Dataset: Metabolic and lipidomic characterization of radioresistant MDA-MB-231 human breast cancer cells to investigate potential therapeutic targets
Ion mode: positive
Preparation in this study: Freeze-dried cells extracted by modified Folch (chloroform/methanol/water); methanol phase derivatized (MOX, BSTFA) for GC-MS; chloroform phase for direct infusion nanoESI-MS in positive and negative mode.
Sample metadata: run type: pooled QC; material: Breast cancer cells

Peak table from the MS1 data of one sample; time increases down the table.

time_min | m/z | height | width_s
0.89 | 773.5 | 1.9e4 | 3
0.89 | 1032.8 | 1.8e4 | 7
0.90 | 769.4 | 2.3e4 | 3
0.90 | 814.2 | 1.8e4 | 1
0.90 | 575.5 | 1.8e4 | 3
0.90 | 746.4 | 3.6e4 | 2
0.90 | 985.5 | 3.0e4 | 1
0.90 | 579.1 | 2.8e4 | 1
0.90 | 684.2 | 2.5e4 | 4
0.90 | 832.9 | 1.9e4 | 5
0.90 | 793.2 | 1.9e4 | 1
0.90 | 533.1 | 1.9e4 | 1
0.90 | 840.8 | 1.8e4 | 4
0.90 | 812.1 | 1.8e4 | 3
0.90 | 902.8 | 2.3e4 | 1
0.90 | 480.6 | 2.2e4 | 7
0.90 | 734.8 | 1.9e4 | 1
0.90 | 944.1 | 1.7e4 | 8
0.90 | 532.0 | 3.3e4 | 4
0.90 | 785.4 | 3.2e4 | 1
0.90 | 563.4 | 2.8e4 | 1
0.90 | 795.6 | 2.2e4 | 8
0.90 | 680.1 | 2.0e4 | 5
0.90 | 718.7 | 1.9e4 | 2
0.90 | 564.8 | 1.8e4 | 1
0.90 | 592.9 | 3.2e4 | 7
0.90 | 896.9 | 2.9e4 | 5
0.90 | 704.5 | 2.5e4 | 2
0.90 | 625.2 | 2.4e4 | 2
0.91 | 632.9 | 1.8e4 | 3
0.91 | 776.8 | 1.8e4 | 3
0.91 | 598.1 | 1.7e4 | 9
0.91 | 785.4 | 3.6e4 | 7
0.91 | 720.6 | 3.4e4 | 2
0.91 | 532.4 | 2.3e4 | 2
0.91 | 833.9 | 2.3e4 | 6
0.91 | 614.5 | 2.1e4 | 5
0.91 | 812.4 | 1.8e4 | 3
0.91 | 641.4 | 1.8e4 | 2
0.91 | 820.6 | 2.9e4 | 7
